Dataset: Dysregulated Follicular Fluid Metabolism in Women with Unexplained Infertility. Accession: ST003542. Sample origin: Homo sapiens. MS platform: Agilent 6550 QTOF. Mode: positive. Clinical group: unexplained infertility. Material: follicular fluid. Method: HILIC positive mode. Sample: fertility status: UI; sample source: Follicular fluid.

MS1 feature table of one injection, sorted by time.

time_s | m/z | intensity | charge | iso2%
195 | 543.9684 | 2.2e3 | - | -
195 | 291.0430 | 2.1e3 | - | -
195 | 465.9526 | 2.0e3 | - | -
195 | 659.8849 | 1.8e3 | - | -
195 | 583.8669 | 1.7e3 | - | -
195 | 163.1212 | 1.6e3 | - | -
195 | 601.9265 | 1.6e3 | - | -
195 | 109.0756 | 1.5e3 | - | -
195 | 737.9005 | 1.5e3 | - | -
195 | 679.9424 | 1.3e3 | - | -
195 | 196.0019 | 1.1e3 | - | -
195 | 469.3886 | 1.1e3 | - | -
195 | 608.3822 | 9.1e2 | - | -
195 | 256.2601 | 8.2e2 | - | -
195 | 775.8013 | 7.7e2 | - | -
198 | 174.1468 | 4.1e3 | - | -
198 | 446.8835 | 2.8e3 | - | -
198 | 624.8417 | 2.4e3 | - | -
198 | 166.0956 | 2.2e3 | - | -
198 | 595.3672 | 1.9e3 | - | -
198 | 536.1604 | 1.5e3 | - | -
198 | 134.1159 | 1.5e3 | - | -
198 | 385.1753 | 1.5e3 | - | -
198 | 661.8816 | 1.3e3 | - | -
198 | 203.0328 | 1.3e3 | - | -
198 | 604.7842 | 1.2e3 | - | -
198 | 272.1485 | 1.2e3 | - | -
198 | 202.1041 | 1.1e3 | - | -
198 | 611.3602 | 1.0e3 | - | -
198 | 700.6012 | 9.6e2 | - | -
198 | 620.4315 | 7.5e2 | - | -
203 | 537.5303 | 7.1e3 | - | -
203 | 226.1780 | 3.7e3 | - | -
203 | 354.8914 | 3.5e3 | - | -
203 | 188.0913 | 2.8e3 | - | -
203 | 546.8262 | 2.1e3 | - | -
203 | 251.1155 | 1.9e3 | - | -
203 | 232.0732 | 1.8e3 | - | -
203 | 194.1159 | 1.5e3 | - | -
203 | 198.1830 | 1.4e3 | - | -
203 | 181.0516 | 1.4e3 | - | -
203 | 760.8171 | 1.4e3 | - | -
203 | 664.7407 | 1.3e3 | - | -
203 | 740.7579 | 1.3e3 | - | -
203 | 672.5698 | 1.3e3 | - | -
203 | 121.0748 | 1.3e3 | - | -
203 | 468.8110 | 1.2e3 | - | -
203 | 548.8243 | 1.2e3 | - | -
203 | 229.1370 | 1.1e3 | - | -
203 | 684.7981 | 1.1e3 | - | -
203 | 334.8334 | 1.1e3 | - | -
203 | 593.5927 | 1.1e3 | - | -
203 | 439.3784 | 1.1e3 | - | -
203 | 896.7896 | 1.0e3 | - | -
203 | 432.2328 | 9.9e2 | - | -
203 | 240.1783 | 9.6e2 | - | -
203 | 611.1799 | 9.3e2 | - | -
203 | 647.4540 | 9.3e2 | - | -
203 | 566.8854 | 9.1e2 | - | -
203 | 513.5016 | 8.5e2 | - | -
203 | 363.3064 | 8.4e2 | - | -
203 | 625.1796 | 7.8e2 | - | -
203 | 528.7657 | 7.8e2 | - | -
206 | 357.1439 | 5.5e3 | 1 | -
206 | 266.1706 | 5.3e3 | - | -
206 | 371.1594 | 4.2e3 | - | -
206 | 110.0594 | 2.9e3 | - | -
206 | 344.2057 | 2.8e3 | - | -
206 | 368.8678 | 2.5e3 | - | -
206 | 274.8787 | 2.5e3 | - | -
206 | 295.1638 | 2.5e3 | - | -
206 | 276.8754 | 1.7e3 | - | -
206 | 606.7820 | 1.5e3 | - | -
206 | 269.0724 | 1.5e3 | - | -
206 | 470.8079 | 1.4e3 | - | -
206 | 386.0442 | 1.4e3 | - | -
206 | 332.8368 | 1.2e3 | - | -
206 | 778.5433 | 1.2e3 | 1 | -
206 | 392.7928 | 1.1e3 | - | -
206 | 190.2002 | 1.1e3 | - | -
206 | 415.1484 | 1.0e3 | - | -
206 | 362.2339 | 9.9e2 | - | -
206 | 662.7429 | 9.8e2 | - | -
206 | 172.1127 | 9.5e2 | - | -
211 | 127.0717 | 5.8e3 | - | -
211 | 403.0300 | 2.1e3 | - | -
211 | 429.1174 | 1.8e3 | - | -
211 | 425.0113 | 1.6e3 | - | -
211 | 415.1015 | 1.2e3 | - | -
211 | 427.1123 | 1.2e3 | - | -
211 | 231.1197 | 1.2e3 | - | -
211 | 502.3707 | 1.1e3 | - | -
211 | 537.1609 | 1.0e3 | - | -
215 | 343.1284 | 2.5e3 | - | -
215 | 764.5325 | 1.7e3 | - | -
215 | 189.0727 | 1.7e3 | - | -
215 | 110.0949 | 1.2e3 | - | -
215 | 157.1674 | 1.2e3 | - | -
215 | 200.1813 | 9.8e2 | - | -
215 | 311.2122 | 9.8e2 | - | -
216 | 289.0382 | 7.7e3 | - | -
216 | 267.0559 | 3.0e3 | - | -
216 | 120.1004 | 1.9e3 | - | -
216 | 601.4655 | 1.1e3 | - | -
221 | 404.9542 | 4.2e3 | - | -
221 | 256.8183 | 3.3e3 | - | -
221 | 230.1132 | 1.9e3 | - | -
221 | 272.7923 | 1.3e3 | - | -
221 | 144.9803 | 1.3e3 | - | -
221 | 557.4394 | 1.0e3 | - | -
224 | 406.9512 | 2.7e3 | - | -
224 | 245.2205 | 1.9e3 | - | -
224 | 213.1113 | 1.5e3 | - | -
224 | 372.7346 | 1.4e3 | - | -
224 | 802.4037 | 1.3e3 | - | -
224 | 318.2967 | 1.2e3 | - | -
224 | 382.9735 | 1.0e3 | - | -
227 | 126.0646 | 5.6e3 | - | -
227 | 173.0766 | 3.8e3 | - | -
227 | 488.6505 | 1.8e3 | - | -
227 | 346.9962 | 1.8e3 | - | -
227 | 291.0254 | 1.7e3 | - | -
227 | 270.0504 | 1.4e3 | - | -
227 | 446.6665 | 1.3e3 | - | -
227 | 772.5248 | 1.1e3 | - | -
227 | 475.2553 | 1.1e3 | - | -
227 | 309.0951 | 1.0e3 | - | -
228 | 237.0583 | 6.1e3 | - | -
228 | 780.4398 | 3.5e3 | - | -
228 | 257.0404 | 3.3e3 | - | -
228 | 254.8210 | 2.1e3 | - | -
228 | 172.1146 | 1.6e3 | - | -
228 | 258.8154 | 1.6e3 | - | -
228 | 794.4161 | 1.5e3 | - | -
228 | 721.5011 | 1.4e3 | - | -
228 | 434.6867 | 1.4e3 | - | -
228 | 258.2767 | 1.2e3 | - | -
228 | 134.0937 | 1.1e3 | - | -
228 | 779.4806 | 1.1e3 | - | -
228 | 248.1668 | 1.1e3 | - | -
228 | 680.4896 | 8.9e2 | - | -
232 | 782.4362 | 3.8e3 | - | -
232 | 268.1161 | 3.6e3 | - | -
232 | 786.4302 | 2.0e3 | - | -
232 | 316.7731 | 1.9e3 | - | -
232 | 606.5644 | 1.8e3 | - | -
232 | 568.5637 | 1.5e3 | - | -
232 | 428.6954 | 1.3e3 | - | -
232 | 374.7313 | 1.3e3 | - | -
232 | 366.0528 | 1.3e3 | - | -
232 | 448.6626 | 1.3e3 | - | -
232 | 526.8473 | 1.2e3 | - | -
232 | 492.6454 | 1.2e3 | - | -
235 | 128.0694 | 6.8e3 | - | -
235 | 350.0788 | 5.2e3 | - | -
235 | 540.5301 | 4.0e3 | 1 | -
235 | 426.3537 | 3.2e3 | - | -
235 | 784.4330 | 2.7e3 | - | -
235 | 378.3302 | 1.9e3 | - | -
235 | 142.1218 | 1.8e3 | - | -
235 | 490.6474 | 1.7e3 | - | -
235 | 664.5227 | 1.2e3 | - | -
235 | 775.4842 | 1.1e3 | - | -
238 | 119.0592 | 6.8e3 | - | -
238 | 186.1122 | 3.7e3 | - | -
238 | 430.6925 | 3.0e3 | - | -
238 | 424.3389 | 2.9e3 | - | -
238 | 432.6894 | 2.8e3 | - | -
238 | 314.7762 | 2.6e3 | - | -
238 | 800.4072 | 2.5e3 | - | -
238 | 210.1081 | 2.1e3 | - | -
238 | 198.8597 | 1.7e3 | - | -
238 | 659.5068 | 1.3e3 | - | -
238 | 506.6216 | 1.2e3 | - | -
238 | 285.2069 | 1.0e3 | - | -
239 | 221.0194 | 9.0e3 | - | -
239 | 512.4990 | 3.9e3 | 1 | -
239 | 218.2089 | 2.2e3 | - | -
239 | 170.6252 | 1.9e3 | - | -
239 | 275.2746 | 1.8e3 | - | -
239 | 239.0299 | 1.7e3 | - | -
239 | 608.5618 | 1.7e3 | - | -
239 | 603.5180 | 1.7e3 | - | -
239 | 483.4033 | 1.5e3 | - | -
239 | 546.3955 | 1.4e3 | - | -
239 | 408.3642 | 1.2e3 | - | -
239 | 327.2000 | 1.2e3 | - | -
243 | 181.0078 | 4.0e3 | - | -
243 | 174.9997 | 3.1e3 | - | -
243 | 351.2082 | 2.7e3 | - | -
243 | 301.1383 | 2.6e3 | - | -
243 | 615.5747 | 2.2e3 | - | -
243 | 312.7794 | 2.1e3 | - | -
243 | 208.0942 | 2.0e3 | - | -
243 | 182.1150 | 1.9e3 | - | -
243 | 172.0929 | 1.8e3 | - | -
243 | 354.0849 | 1.7e3 | - | -
243 | 380.3339 | 1.2e3 | - | -
243 | 153.1367 | 1.2e3 | - | -
248 | 294.9486 | 9.3e3 | - | -
